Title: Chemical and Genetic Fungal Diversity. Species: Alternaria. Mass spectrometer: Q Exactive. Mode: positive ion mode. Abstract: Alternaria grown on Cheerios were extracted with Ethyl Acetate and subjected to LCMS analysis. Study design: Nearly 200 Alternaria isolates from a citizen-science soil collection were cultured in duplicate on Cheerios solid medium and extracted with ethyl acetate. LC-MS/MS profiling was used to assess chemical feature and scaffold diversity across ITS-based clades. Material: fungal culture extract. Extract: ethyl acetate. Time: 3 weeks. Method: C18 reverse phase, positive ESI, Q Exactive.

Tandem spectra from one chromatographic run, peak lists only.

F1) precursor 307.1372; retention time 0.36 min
139.073 = 100; 171.099 = 55; 159.065 = 4; 276.996 = 3; 193.002 = 3; 117.055 = 3; 174.992 = 3; 151.073 = 3; 99.044 = 3; 275.061 = 3

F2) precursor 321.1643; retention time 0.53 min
183.099 = 100; 153.088 = 86; 151.073 = 59; 139.073 = 27; 120.081 = 4; 166.087 = 4; 184.103 = 4; 257.081 = 3; 173.129 = 2; 289.138 = 2

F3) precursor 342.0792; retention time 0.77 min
301.053 = 100; 278.037 = 85; 296.047 = 42; 319.063 = 24; 302.058 = 7; 342.079 = 7; 260.025 = 6; 279.040 = 4; 140.034 = 3; 297.051 = 3

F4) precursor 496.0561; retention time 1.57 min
283.013 = 100; 221.012 = 86; 239.023 = 65; 265.002 = 35; 203.002 = 21; 301.023 = 21; 455.029 = 17; 473.039 = 17; 257.033 = 13; 284.016 = 8

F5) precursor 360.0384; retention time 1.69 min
360.038 = 100; 257.089 = 7; 216.124 = 3; 116.107 = 3

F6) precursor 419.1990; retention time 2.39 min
249.107 = 100; 419.204 = 17; 205.081 = 12; 161.055 = 7; 250.110 = 6; 237.107 = 4; 193.081 = 3

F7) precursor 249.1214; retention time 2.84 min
208.094 = 100; 124.073 = 44; 120.081 = 22; 107.010 = 19; 166.086 = 14; 162.091 = 10; 209.098 = 6; 125.021 = 5; 231.139 = 2

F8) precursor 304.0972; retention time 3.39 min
258.065 = 100; 113.060 = 52; 276.076 = 23; 240.054 = 14; 281.081 = 14; 261.070 = 6; 259.069 = 6; 81.070 = 4; 85.065 = 4; 123.117 = 4

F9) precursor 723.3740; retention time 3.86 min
403.207 = 100; 417.225 = 95; 263.162 = 33; 359.148 = 21; 329.147 = 21; 404.210 = 16; 387.214 = 15; 418.228 = 14; 385.170 = 11; 377.126 = 10

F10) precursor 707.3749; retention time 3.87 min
387.214 = 100; 247.167 = 25; 388.217 = 14; 343.151 = 13; 342.167 = 2; 248.170 = 2; 203.104 = 2

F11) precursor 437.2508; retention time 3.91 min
437.256 = 100; 419.201 = 21; 401.193 = 7; 291.170 = 5; 420.204 = 3; 198.113 = 3; 317.173 = 3; 276.074 = 2; 357.204 = 2; 292.174 = 1

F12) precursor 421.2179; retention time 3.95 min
421.221 = 100; 403.212 = 9; 224.128 = 5; 319.188 = 4; 206.118 = 3; 290.139 = 2; 403.171 = 2; 404.215 = 1; 196.133 = 1; 198.113 = 1

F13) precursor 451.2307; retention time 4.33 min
433.176 = 100; 419.205 = 93; 401.194 = 47; 415.171 = 28; 303.157 = 24; 433.228 = 20; 434.178 = 14; 420.208 = 14; 217.048 = 8; 357.204 = 8

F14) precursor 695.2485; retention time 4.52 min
393.100 = 100; 375.089 = 97; 267.032 = 88; 695.249 = 88; 357.077 = 23; 356.070 = 19; 514.128 = 18; 329.083 = 17; 374.081 = 17; 394.102 = 17

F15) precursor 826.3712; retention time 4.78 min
570.215 = 100; 406.095 = 87; 392.067 = 72; 448.129 = 55; 571.218 = 22; 629.265 = 19; 539.197 = 11; 407.098 = 11; 336.004 = 10; 393.069 = 9

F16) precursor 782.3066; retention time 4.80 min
585.202 = 100; 388.097 = 37; 431.139 = 34; 356.070 = 29; 422.090 = 28; 392.068 = 20; 586.206 = 20; 465.108 = 20; 406.095 = 18; 376.086 = 17

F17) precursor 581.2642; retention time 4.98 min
424.141 = 100; 423.134 = 49; 288.053 = 37; 270.042 = 32; 454.152 = 15; 452.137 = 14; 230.983 = 14; 212.972 = 13; 275.058 = 12; 425.145 = 12

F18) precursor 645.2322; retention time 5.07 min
448.129 = 100; 392.066 = 89; 336.004 = 15; 449.132 = 13; 393.069 = 9; 473.186 = 7; 345.017 = 6; 374.056 = 4; 430.106 = 4; 276.081 = 3

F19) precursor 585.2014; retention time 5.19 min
391.071 = 100; 307.014 = 62; 585.200 = 40; 335.009 = 33; 432.098 = 20; 363.076 = 14; 392.075 = 13; 409.082 = 7; 308.017 = 5; 334.074 = 4

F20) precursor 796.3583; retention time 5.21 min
448.129 = 100; 392.067 = 98; 449.132 = 19; 391.071 = 17; 393.070 = 16; 419.175 = 16; 336.005 = 15; 580.230 = 13; 581.237 = 10; 307.014 = 7

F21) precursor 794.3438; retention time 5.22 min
391.071 = 100; 579.228 = 78; 392.068 = 60; 448.129 = 50; 307.014 = 43; 335.009 = 25; 580.231 = 18; 432.098 = 13; 363.076 = 12; 419.175 = 12

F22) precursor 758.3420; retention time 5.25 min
392.067 = 100; 448.129 = 85; 489.181 = 62; 449.132 = 17; 364.133 = 16; 292.076 = 16; 336.004 = 14; 393.070 = 14; 490.184 = 12; 561.238 = 10

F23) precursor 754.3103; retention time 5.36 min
448.129 = 100; 392.066 = 95; 557.207 = 61; 360.100 = 22; 449.132 = 16; 336.004 = 14; 393.069 = 12; 558.210 = 11; 500.173 = 10; 556.194 = 9

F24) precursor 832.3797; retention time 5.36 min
392.066 = 100; 448.129 = 95; 382.095 = 37; 254.982 = 26; 449.132 = 15; 336.004 = 14; 393.069 = 14; 438.169 = 11; 329.056 = 10; 272.993 = 10

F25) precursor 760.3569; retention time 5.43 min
448.129 = 100; 392.066 = 80; 449.132 = 16; 393.069 = 10; 336.004 = 10; 368.079 = 9; 348.138 = 5; 545.244 = 5; 385.199 = 4; 345.016 = 4

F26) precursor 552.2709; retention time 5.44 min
552.270 = 100; 516.294 = 84; 363.214 = 21; 517.297 = 14; 345.204 = 9; 498.283 = 6; 194.079 = 4; 212.045 = 3; 137.060 = 3; 364.218 = 2

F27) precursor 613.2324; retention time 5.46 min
391.071 = 100; 613.233 = 85; 307.014 = 71; 416.128 = 57; 335.009 = 39; 398.117 = 36; 473.186 = 35; 392.077 = 23; 276.081 = 18; 363.076 = 17

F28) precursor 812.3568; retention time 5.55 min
392.068 = 100; 448.130 = 93; 422.090 = 59; 465.108 = 56; 393.078 = 20; 447.096 = 20; 449.132 = 18; 325.061 = 18; 376.084 = 17; 336.004 = 13

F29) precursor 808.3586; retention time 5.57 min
392.066 = 100; 448.129 = 100; 611.253 = 41; 406.094 = 17; 449.132 = 14; 336.004 = 12; 393.069 = 12; 612.256 = 10; 439.180 = 9; 358.110 = 7

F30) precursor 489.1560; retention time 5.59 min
392.066 = 100; 448.129 = 79; 336.004 = 22; 449.132 = 11; 393.069 = 11; 345.016 = 10; 374.056 = 5; 350.055 = 4; 278.982 = 3; 334.995 = 3
